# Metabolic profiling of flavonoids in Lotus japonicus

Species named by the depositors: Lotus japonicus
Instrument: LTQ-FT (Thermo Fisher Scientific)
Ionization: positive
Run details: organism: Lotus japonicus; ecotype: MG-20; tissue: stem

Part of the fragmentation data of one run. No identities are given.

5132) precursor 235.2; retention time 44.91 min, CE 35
[86.9] 54
[85.9] 999

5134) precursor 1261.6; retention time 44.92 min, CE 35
[1115.0] 990
[952.9] 953
[790.9] 999
[773.2] 571
[772.9] 618
[772.6] 482
[755.2] 624
[755.0] 659
[615.1] 774
[597.0] 628

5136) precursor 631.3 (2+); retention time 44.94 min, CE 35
[953.1] 482
[777.1] 380
[599.9] 246
[599.1] 999
[592.2] 353
[557.9] 483
[549.8] 694
[477.4] 288
[476.8] 786
[468.0] 449

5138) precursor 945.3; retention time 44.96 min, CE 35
[927.1] 340
[926.8] 284
[926.3] 352
[925.9] 438
[925.6] 404
[925.4] 318
[914.8] 463
[697.0] 313
[667.0] 999
[605.0] 304

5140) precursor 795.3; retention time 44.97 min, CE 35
[764.1] 398
[763.1] 999
[673.1] 32
[672.0] 74
[641.1] 20
[640.1] 33
[633.1] 26
[602.1] 39
[601.0] 39

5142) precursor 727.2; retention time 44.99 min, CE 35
[550.9] 331
[533.0] 587
[520.9] 728
[520.7] 756
[515.0] 809
[411.1] 193
[369.0] 306
[345.1] 447
[327.0] 999
[303.1] 750

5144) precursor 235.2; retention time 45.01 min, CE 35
[86.9] 52
[85.9] 999

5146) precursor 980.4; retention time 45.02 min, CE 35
[960.4] 253
[956.5] 234
[944.8] 999
[914.9] 291
[907.1] 286
[697.1] 248
[666.9] 511
[605.1] 338
[604.9] 279
[341.0] 237

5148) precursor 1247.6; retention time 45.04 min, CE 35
[953.1] 669
[952.9] 741
[791.0] 999
[790.6] 487
[773.0] 727
[755.1] 794
[615.0] 547
[614.8] 585
[597.0] 388
[435.2] 415

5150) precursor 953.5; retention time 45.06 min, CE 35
[790.9] 999
[773.1] 286
[772.7] 148
[755.2] 106
[615.1] 293
[597.0] 202
[471.1] 119
[453.3] 331
[453.1] 259
[435.2] 268

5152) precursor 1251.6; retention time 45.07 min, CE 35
[1231.0] 428
[1105.0] 833
[792.8] 379
[617.2] 531
[616.9] 433
[616.6] 314
[599.2] 999
[581.1] 299
[441.1] 348
[423.2] 423

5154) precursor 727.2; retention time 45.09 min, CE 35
[551.0] 247
[533.0] 501
[520.9] 703
[514.9] 712
[485.0] 186
[411.1] 217
[369.0] 203
[345.0] 565
[327.1] 999
[303.0] 692

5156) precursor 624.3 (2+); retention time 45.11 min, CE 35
[953.0] 248
[542.8] 560
[476.8] 534
[467.8] 999
[439.8] 202
[437.9] 211
[395.9] 214
[386.8] 400
[379.9] 212
[290.0] 262

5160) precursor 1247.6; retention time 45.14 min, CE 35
[953.0] 768
[952.5] 363
[790.9] 999
[772.8] 439
[755.1] 643
[615.2] 340
[614.9] 433
[597.2] 404
[596.9] 463
[453.2] 301

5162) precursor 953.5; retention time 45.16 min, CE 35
[790.9] 999
[773.0] 283
[755.1] 107
[615.0] 304
[611.2] 123
[597.0] 193
[471.0] 121
[453.3] 229
[453.0] 231
[435.2] 213

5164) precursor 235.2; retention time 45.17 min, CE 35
[87.0] 68
[85.9] 999

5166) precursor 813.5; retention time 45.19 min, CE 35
[802.8] 658
[788.7] 181
[737.7] 395
[737.2] 999
[680.8] 315
[615.1] 437
[457.2] 363
[439.9] 287
[439.1] 334
[437.9] 330

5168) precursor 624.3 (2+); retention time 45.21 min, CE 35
[607.1] 200
[543.4] 207
[542.9] 677
[476.9] 637
[467.9] 999
[461.8] 219
[440.0] 197
[396.0] 200
[386.9] 390
[386.7] 440

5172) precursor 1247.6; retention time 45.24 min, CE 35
[999.3] 438
[953.3] 384
[953.0] 432
[791.0] 999
[790.6] 440
[773.0] 541
[772.7] 448
[755.1] 635
[615.0] 506
[596.9] 391

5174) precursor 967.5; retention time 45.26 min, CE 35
[925.5] 28
[900.1] 69
[805.4] 86
[631.4] 86
[630.4] 386
[629.3] 999
[362.0] 37
[361.0] 214
[343.0] 131
[299.0] 32

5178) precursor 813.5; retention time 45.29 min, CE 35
[802.7] 587
[737.8] 570
[737.2] 999
[736.7] 306
[680.7] 291
[615.2] 428
[457.1] 381
[439.9] 303
[439.2] 319
[437.9] 420

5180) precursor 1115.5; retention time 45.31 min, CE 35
[953.1] 637
[952.8] 498
[791.0] 872
[777.1] 271
[773.0] 546
[755.1] 999
[615.0] 734
[597.0] 971
[453.2] 664
[435.3] 484

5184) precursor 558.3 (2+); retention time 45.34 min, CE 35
[503.2] 79
[477.1] 999
[471.9] 150
[471.5] 134
[462.4] 90
[462.1] 87
[387.3] 81
[386.9] 131
[299.4] 101
[299.1] 100

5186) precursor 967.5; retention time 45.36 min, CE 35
[805.5] 26
[631.4] 55
[631.2] 36
[630.3] 350
[629.3] 999
[507.2] 41
[362.0] 23
[361.0] 110
[343.0] 48

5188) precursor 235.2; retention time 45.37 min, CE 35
[194.9] 23
[86.9] 54
[85.9] 999

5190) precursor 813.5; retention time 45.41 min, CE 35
[802.8] 639
[737.9] 298
[737.2] 999
[680.7] 295
[633.1] 176
[632.8] 201
[615.1] 324
[457.1] 250
[439.9] 222
[437.9] 339

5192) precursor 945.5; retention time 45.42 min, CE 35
[765.1] 271
[764.7] 360
[615.2] 999
[597.1] 411
[588.9] 144
[579.2] 160
[571.3] 150
[457.1] 142
[439.1] 536
[421.2] 314

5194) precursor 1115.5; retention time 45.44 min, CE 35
[953.1] 904
[952.8] 999
[791.0] 910
[772.9] 749
[755.1] 853
[615.2] 568
[614.9] 873
[597.1] 876
[596.8] 844
[453.1] 590

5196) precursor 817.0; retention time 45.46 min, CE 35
[533.8] 142
[441.9] 401
[440.9] 150
[439.9] 999
[438.9] 89
[437.9] 429
[345.9] 194
[343.9] 103
[243.9] 87
[242.0] 80

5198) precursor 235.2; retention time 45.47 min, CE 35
[215.2] 23
[86.9] 45
[86.0] 999

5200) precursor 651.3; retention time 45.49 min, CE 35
[633.1] 94
[620.2] 94
[619.1] 282
[616.1] 90
[615.2] 186
[615.0] 186
[495.1] 299
[494.9] 263
[494.1] 999
[436.2] 51

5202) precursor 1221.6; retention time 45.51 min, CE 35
[1199.9] 369
[1075.1] 981
[1074.8] 999
[736.9] 701
[736.5] 404
[719.0] 335
[701.1] 685
[471.1] 724
[453.2] 759
[452.9] 405

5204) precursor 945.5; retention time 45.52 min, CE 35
[919.6] 212
[765.0] 343
[764.7] 538
[615.1] 999
[597.1] 499
[588.9] 241
[457.2] 220
[439.2] 600
[423.4] 254
[421.2] 588

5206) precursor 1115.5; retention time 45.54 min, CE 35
[953.1] 625
[791.1] 792
[790.8] 809
[773.2] 690
[773.0] 737
[755.1] 706
[754.9] 750
[615.0] 973
[597.0] 999
[453.3] 613

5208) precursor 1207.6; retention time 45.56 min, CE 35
[1189.1] 165
[1123.4] 510
[1061.1] 366
[1060.8] 387
[1031.2] 187
[1030.8] 220
[705.0] 310
[687.0] 869
[669.1] 999
[421.2] 239

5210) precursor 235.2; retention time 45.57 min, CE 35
[86.9] 52
[85.9] 999

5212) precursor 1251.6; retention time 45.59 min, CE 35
[1119.0] 659
[1105.0] 662
[973.1] 671
[972.9] 715
[780.8] 431
[634.9] 832
[634.5] 469
[473.0] 899
[455.2] 999
[437.2] 767

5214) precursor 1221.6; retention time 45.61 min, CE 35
[1075.0] 999
[882.9] 198
[736.9] 578
[736.5] 352
[718.9] 439
[701.1] 451
[635.0] 189
[471.1] 417
[453.2] 482
[435.2] 282

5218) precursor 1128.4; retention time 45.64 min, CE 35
[1108.6] 262
[1074.8] 70
[1069.5] 193
[1068.5] 999
[1067.6] 152
[1067.3] 85
[997.3] 89
[996.4] 70
[995.4] 110
[507.1] 150

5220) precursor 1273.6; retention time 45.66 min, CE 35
[1207.2] 21
[790.4] 393
[789.4] 999

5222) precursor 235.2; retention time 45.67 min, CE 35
[86.9] 56
[85.9] 999

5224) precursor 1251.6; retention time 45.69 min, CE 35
[1119.1] 561
[1118.8] 682
[1104.8] 404
[973.0] 762
[781.0] 502
[634.9] 999
[619.0] 486
[473.0] 857
[455.1] 730
[437.2] 519

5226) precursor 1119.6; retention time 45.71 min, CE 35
[1097.5] 615
[1085.8] 491
[1074.2] 498
[1018.9] 471
[1007.5] 472
[972.6] 505
[810.2] 654
[472.9] 985
[455.0] 999
[437.2] 914

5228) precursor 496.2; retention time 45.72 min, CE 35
[478.8] 600
[477.8] 21
[477.2] 26
[461.0] 999
[443.1] 25
[302.9] 84
[285.1] 55

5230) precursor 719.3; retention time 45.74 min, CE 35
[541.1] 148
[431.1] 99
[341.0] 284
[340.8] 264
[324.1] 111
[323.1] 999
[311.1] 532
[291.1] 267
[279.0] 101
[251.0] 118

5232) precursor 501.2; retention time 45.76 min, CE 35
[484.2] 48
[483.2] 210
[465.1] 50
[458.1] 55
[457.1] 303
[367.1] 182
[326.1] 151
[325.1] 999
[307.1] 48
[281.2] 48

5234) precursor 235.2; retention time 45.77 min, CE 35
[87.0] 55
[86.0] 999

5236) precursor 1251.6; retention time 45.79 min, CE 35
[1118.9] 559
[1105.1] 678
[1104.8] 741
[973.2] 442
[972.8] 442
[780.9] 335
[634.8] 300
[619.1] 314
[455.2] 999
[437.2] 682

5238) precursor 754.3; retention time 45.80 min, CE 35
[719.8] 107
[718.8] 999
[358.8] 125
[340.9] 607
[325.1] 184
[323.0] 646
[311.1] 584
[291.0] 121
[279.2] 119
[279.0] 127

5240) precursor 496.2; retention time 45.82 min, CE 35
[478.7] 497
[477.8] 24
[462.3] 26
[462.0] 20
[461.1] 999
[443.1] 24
[303.0] 38
[302.6] 28
[285.1] 61

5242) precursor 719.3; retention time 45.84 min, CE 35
[527.1] 93
[341.0] 237
[325.0] 99
[323.0] 999
[311.0] 547
[291.2] 156
[290.9] 153
[279.0] 100
[251.1] 80
[250.8] 66

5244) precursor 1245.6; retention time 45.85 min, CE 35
[1229.8] 503
[1199.8] 540
[1199.4] 364
[1099.4] 363
[1099.2] 519
[810.3] 560
[775.1] 471
[774.9] 659
[599.0] 430
[581.0] 999

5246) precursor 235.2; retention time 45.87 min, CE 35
[87.0] 54
[85.9] 999

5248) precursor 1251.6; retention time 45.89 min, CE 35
[1119.0] 683
[1118.7] 782
[1105.0] 819
[973.0] 786
[792.9] 349
[781.0] 347
[613.1] 371
[472.9] 350
[455.2] 999
[437.2] 851

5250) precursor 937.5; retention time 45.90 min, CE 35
[903.3] 360
[892.3] 294
[891.3] 372
[775.0] 999
[774.8] 947
[759.3] 311
[759.1] 311
[599.0] 251
[581.0] 948
[437.2] 884

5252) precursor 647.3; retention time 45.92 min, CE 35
[630.2] 207
[629.2] 999
[616.1] 76
[615.1] 351
[303.1] 91
[285.1] 47

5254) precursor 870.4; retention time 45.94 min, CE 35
[853.2] 228
[852.9] 275
[852.2] 207
[851.0] 281
[835.1] 715
[676.7] 206
[659.1] 999
[641.1] 285
[501.1] 207
[483.1] 572

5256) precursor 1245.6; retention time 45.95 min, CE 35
[1208.4] 999
[1202.5] 375
[1201.4] 320
[1035.0] 333
[810.2] 323
[775.1] 292
[774.8] 363
[599.0] 445
[581.0] 693
[437.1] 522

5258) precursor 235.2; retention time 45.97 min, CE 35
[194.8] 20
[87.0] 70
[85.9] 999

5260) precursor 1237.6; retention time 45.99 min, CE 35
[1164.6] 374
[1105.2] 712
[1105.0] 999
[810.8] 517
[810.5] 413
[617.0] 416
[613.2] 402
[455.1] 878
[437.3] 855
[437.1] 602

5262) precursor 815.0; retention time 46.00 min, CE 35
[533.9] 136
[531.9] 131
[457.5] 102
[441.9] 239
[439.8] 999
[438.8] 187
[437.9] 919
[345.9] 171
[343.9] 131
[242.0] 118

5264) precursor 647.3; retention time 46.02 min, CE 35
[630.2] 272
[629.2] 999
[616.3] 86
[616.0] 100
[615.0] 357
[303.0] 94
[285.1] 30

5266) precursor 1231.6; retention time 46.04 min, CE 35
[1187.4] 791
[1187.2] 658
[1186.3] 657
[1185.5] 859
[1185.2] 854
[1085.1] 695
[791.0] 999
[773.2] 760
[596.8] 688
[493.1] 804

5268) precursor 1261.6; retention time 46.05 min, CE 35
[1115.0] 466
[953.2] 430
[952.8] 527
[791.0] 755
[790.5] 817
[789.3] 999
[773.2] 506
[772.8] 494
[755.1] 787
[615.1] 708

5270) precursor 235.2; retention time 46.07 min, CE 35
[86.9] 55
[85.9] 999

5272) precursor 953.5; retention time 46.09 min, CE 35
[791.0] 999
[773.0] 341
[755.1] 185
[615.1] 346
[611.1] 96
[597.1] 277
[596.8] 148
[471.1] 125
[453.2] 380
[435.2] 284

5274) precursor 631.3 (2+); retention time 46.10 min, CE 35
[777.1] 409
[600.1] 309
[599.1] 764
[549.8] 999
[476.9] 291
[476.7] 313
[468.9] 335
[467.8] 541
[461.9] 308
[386.9] 324

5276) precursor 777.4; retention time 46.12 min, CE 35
[759.1] 85
[615.0] 999
[597.1] 288
[579.0] 98
[471.1] 233
[453.2] 332
[435.2] 314
[423.2] 99
[407.3] 125
[395.1] 105

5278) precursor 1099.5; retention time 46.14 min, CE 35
[1057.2] 478
[1053.3] 524
[983.7] 999
[790.9] 401
[772.8] 606
[759.5] 467
[759.2] 533
[755.2] 656
[754.9] 403
[596.8] 396

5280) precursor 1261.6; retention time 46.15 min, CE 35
[1115.0] 848
[953.0] 888
[952.7] 710
[790.9] 999
[773.0] 861
[755.2] 737
[754.9] 688
[614.9] 789
[597.0] 651
[596.7] 474

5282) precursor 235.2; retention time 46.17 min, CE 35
[86.9] 54
[85.9] 999

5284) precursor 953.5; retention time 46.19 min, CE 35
[791.0] 999
[773.2] 302
[772.9] 305
[754.9] 188
[615.0] 344
[597.1] 221
[579.0] 103
[453.2] 275
[435.3] 258
[435.1] 263

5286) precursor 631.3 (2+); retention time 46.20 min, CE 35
[953.1] 351
[952.8] 283
[777.1] 280
[557.9] 452
[550.4] 206
[549.9] 737
[476.9] 999
[468.9] 216
[467.9] 487
[387.0] 270

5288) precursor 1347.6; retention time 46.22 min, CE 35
[1323.4] 84
[1300.3] 149
[1201.0] 999
[1185.0] 225
[1183.0] 84
[1039.1] 982
[1021.0] 87
[1009.1] 83
[863.3] 257
[862.9] 260

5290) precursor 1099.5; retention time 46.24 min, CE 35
[1075.7] 269
[1057.3] 232
[953.0] 893
[952.7] 604
[773.0] 313
[755.1] 999
[614.9] 348
[597.1] 522
[596.9] 538
[453.2] 387

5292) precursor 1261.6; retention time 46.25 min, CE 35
[1115.0] 938
[1098.8] 211
[952.9] 999
[791.0] 608
[772.9] 342
[755.1] 481
[615.0] 575
[597.0] 481
[453.2] 229
[435.4] 158

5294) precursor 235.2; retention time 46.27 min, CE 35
[86.9] 57
[85.9] 999

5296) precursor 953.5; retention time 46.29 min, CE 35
[791.0] 999
[773.0] 428
[755.0] 619
[615.0] 524
[611.1] 261
[597.0] 510
[579.2] 220
[578.9] 151
[453.2] 579
[435.1] 438

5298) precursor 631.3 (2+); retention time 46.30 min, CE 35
[952.9] 226
[790.9] 113
[777.0] 124
[557.9] 553
[549.9] 766
[476.9] 999
[468.8] 158
[467.8] 153
[395.8] 107
[386.9] 193

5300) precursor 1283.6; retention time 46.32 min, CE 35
[1138.4] 82
[1137.4] 120
[1022.4] 151
[1021.4] 191
[977.4] 65
[801.4] 47
[800.3] 352
[799.3] 999
[507.0] 77
[445.0] 53

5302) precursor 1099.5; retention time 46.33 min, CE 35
[953.0] 999
[772.9] 315
[772.6] 222
[755.0] 615
[615.1] 268
[614.9] 267
[597.0] 329
[578.9] 198
[453.1] 215
[435.1] 235

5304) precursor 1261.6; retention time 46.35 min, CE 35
[1115.0] 999
[953.1] 899
[952.8] 845
[791.0] 599
[772.9] 358
[755.0] 599
[615.0] 520
[597.1] 321
[596.8] 314
[453.2] 215

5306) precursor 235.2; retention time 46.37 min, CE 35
[87.0] 47
[85.9] 999

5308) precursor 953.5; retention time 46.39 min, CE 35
[791.0] 999
[773.2] 379
[772.9] 456
[755.0] 608
[615.0] 856
[611.2] 291
[597.0] 645
[453.2] 698
[452.8] 378
[435.3] 394

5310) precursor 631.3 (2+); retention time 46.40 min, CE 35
[953.0] 248
[777.0] 157
[599.1] 159
[558.5] 130
[558.2] 260
[557.9] 640
[549.9] 788
[476.9] 999
[468.0] 218
[386.9] 242

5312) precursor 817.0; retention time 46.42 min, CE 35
[618.9] 77
[533.8] 116
[457.6] 79
[441.8] 424
[440.9] 165
[439.9] 999
[437.9] 421
[345.8] 143
[343.8] 73
[242.0] 84

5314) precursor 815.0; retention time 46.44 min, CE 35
[533.9] 112
[441.9] 281
[440.9] 102
[440.7] 99
[439.9] 915
[438.9] 153
[437.8] 999
[345.8] 164
[343.8] 150
[242.0] 109

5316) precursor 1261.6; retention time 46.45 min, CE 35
[1115.0] 977
[953.0] 999
[791.0] 458
[790.6] 403
[772.8] 368
[755.2] 400
[754.9] 432
[615.0] 470
[597.1] 444
[596.8] 343

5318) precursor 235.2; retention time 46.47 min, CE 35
[86.9] 59
[85.9] 999

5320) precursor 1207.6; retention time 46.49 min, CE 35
[1182.5] 540
[1061.0] 999
[1060.6] 289
[705.1] 321
[704.8] 223
[687.1] 277
[669.3] 272
[669.1] 271
[439.2] 379
[421.2] 314

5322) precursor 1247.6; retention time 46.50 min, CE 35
[953.0] 814
[937.0] 305
[791.0] 999
[790.7] 749
[755.4] 404
[755.1] 583
[615.0] 555
[597.0] 574
[453.2] 374
[435.3] 328

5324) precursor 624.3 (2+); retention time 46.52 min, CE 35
[557.9] 230
[543.4] 305
[542.9] 999
[476.9] 673
[468.0] 163
[467.8] 130
[395.8] 157
[387.0] 149
[379.9] 108
[299.0] 120

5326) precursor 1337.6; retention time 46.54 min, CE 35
[1309.3] 610
[1289.5] 443
[1281.9] 781
[1191.1] 999
[1190.7] 692
[616.9] 902
[599.1] 823
[598.8] 667
[581.2] 408
[423.0] 409

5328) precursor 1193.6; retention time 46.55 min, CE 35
[1150.4] 668
[1150.2] 714
[1149.2] 999
[1061.0] 878
[705.0] 584
[686.9] 604
[669.2] 739
[439.4] 481
[439.1] 733
[421.2] 649

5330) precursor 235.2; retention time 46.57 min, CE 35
[86.9] 54
[85.9] 999

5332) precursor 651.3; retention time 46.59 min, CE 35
[620.1] 353
[619.1] 999
[615.2] 70
[615.0] 82
[601.1] 81
[495.0] 153
[494.0] 689
[480.0] 97
[461.9] 73
[436.1] 140

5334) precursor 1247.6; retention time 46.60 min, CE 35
[1115.0] 451
[953.0] 778
[790.9] 999
[790.6] 642
[773.1] 507
[772.7] 467
[755.1] 734
[615.1] 650
[614.8] 708
[597.0] 632

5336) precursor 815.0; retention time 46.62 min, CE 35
[533.9] 151
[531.9] 95
[441.8] 209
[440.8] 93
[439.8] 959
[438.9] 136
[437.9] 999
[345.9] 168
[343.9] 191
[241.9] 82

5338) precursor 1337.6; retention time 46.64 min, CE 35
[1313.8] 276
[1301.2] 375
[1191.0] 999
[796.9] 263
[617.0] 449
[599.1] 567
[581.2] 206
[441.2] 249
[423.3] 180
[423.1] 207

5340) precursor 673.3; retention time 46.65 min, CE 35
[642.1] 314
[641.2] 999
[597.2] 36
[458.1] 31
[345.1] 22
[297.0] 56
[233.1] 34
